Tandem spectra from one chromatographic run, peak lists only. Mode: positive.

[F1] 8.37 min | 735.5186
83.0850 : 62
105.0555 : 41
149.1293 : 39
184.0741 : 498
239.2340 : 57
251.2329 : 71
313.2646 : 41
325.2956 : 48
373.1140 : 48
510.2275 : 39
563.4263 : 43
563.5036 : 1000
564.5038 : 504
565.5042 : 91
653.0692 : 39
714.1096 : 53
732.5532 : 261
733.5549 : 100

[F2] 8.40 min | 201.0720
98.9738 : 201
130.0821 : 83
131.9720 : 102
134.9610 : 71
140.8918 : 91
149.0010 : 134
156.1387 : 126
158.0813 : 94
161.9536 : 118
176.9860 : 83
177.0070 : 126
177.9808 : 283
178.0708 : 114
180.0019 : 130
186.0393 : 67
195.0123 : 118
197.0096 : 79
201.0747 : 1000

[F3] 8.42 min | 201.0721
98.9731 : 115
116.0101 : 188
120.0599 : 149
140.0073 : 135
147.1186 : 125
152.9659 : 139
156.0208 : 154
159.9678 : 442
165.1602 : 154
176.0211 : 139
177.9568 : 154
177.9802 : 202
183.0993 : 144
183.1441 : 120
184.2060 : 144
195.9689 : 125
196.0979 : 120
201.0731 : 1000

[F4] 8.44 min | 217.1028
98.9711 : 47
135.9257 : 128
147.9912 : 33
151.9332 : 44
161.1528 : 51
169.9903 : 33
171.9859 : 44
174.9539 : 76
176.1161 : 39
192.9084 : 36
192.9470 : 54
192.9644 : 40
193.0065 : 54
194.1104 : 47
194.9653 : 36
194.9913 : 44
211.9782 : 50
217.1033 : 1000

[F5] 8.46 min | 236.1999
80.0076 : 75
123.9896 : 120
149.0459 : 81
154.9659 : 48
166.1003 : 75
172.9781 : 57
173.9823 : 48
177.0542 : 60
178.0847 : 51
180.9812 : 54
191.1546 : 75
201.1635 : 66
211.1318 : 108
213.9210 : 54
218.1822 : 72
219.0993 : 105
219.2117 : 66
236.2032 : 1000

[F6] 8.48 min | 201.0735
97.9908 : 108
98.9745 : 140
118.9655 : 68
129.1434 : 90
133.9833 : 81
150.9713 : 95
159.9704 : 167
165.0509 : 86
176.9858 : 252
177.9784 : 257
183.1452 : 104
184.9176 : 108
187.0946 : 113
197.9670 : 104
199.1098 : 59
201.0746 : 1000

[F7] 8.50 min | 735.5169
109.1017 : 79
148.0920 : 60
184.0724 : 1000
186.0803 : 58
239.2352 : 118
251.2349 : 75
312.9525 : 64
325.2716 : 81
438.8285 : 51
522.5339 : 51
563.5052 : 970
564.5052 : 560
565.5089 : 147
608.8063 : 52
695.9929 : 55
725.7261 : 54
732.5545 : 287
733.5485 : 143

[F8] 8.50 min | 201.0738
74.9510 : 115
98.9729 : 278
118.9640 : 111
128.9615 : 103
128.9955 : 205
140.0011 : 120
144.9046 : 120
154.0125 : 120
158.9682 : 137
159.9721 : 167
160.9724 : 192
160.9948 : 111
167.0575 : 132
177.0109 : 269
177.9500 : 128
177.9793 : 265
188.1055 : 145
201.0731 : 1000

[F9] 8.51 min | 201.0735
95.0595 : 115
98.9668 : 120
113.9635 : 120
116.9837 : 137
133.9958 : 150
134.9980 : 128
141.9348 : 94
143.9830 : 98
158.9679 : 98
158.9957 : 115
168.8421 : 132
174.0882 : 115
177.0098 : 167
177.9793 : 308
178.0140 : 154
182.9601 : 128
184.1504 : 111
201.0720 : 1000

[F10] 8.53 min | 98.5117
77.9982 : 67
81.9998 : 59
82.9859 : 52
86.0053 : 76
87.0035 : 1000
88.0042 : 216
88.0237 : 71
90.9465 : 40
95.0109 : 93
96.0090 : 696
97.0082 : 596

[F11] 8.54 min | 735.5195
125.0014 : 48
137.1326 : 44
140.9937 : 38
163.1466 : 41
184.0728 : 624
251.2440 : 58
289.2152 : 42
313.2781 : 61
325.2728 : 38
503.1325 : 37
563.5059 : 1000
564.5087 : 401
565.5050 : 80
644.8575 : 39
732.4865 : 58
732.5571 : 274
733.5223 : 70
733.5672 : 89

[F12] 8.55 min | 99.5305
78.9988 : 119
79.0172 : 140
81.0174 : 179
83.9972 : 123
87.0033 : 617
88.0042 : 549
88.0236 : 260
89.0022 : 213
91.0291 : 170
97.0089 : 1000
98.0064 : 434

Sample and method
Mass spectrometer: maXis
This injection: run type: blank
Title: CalTech murine model autism study
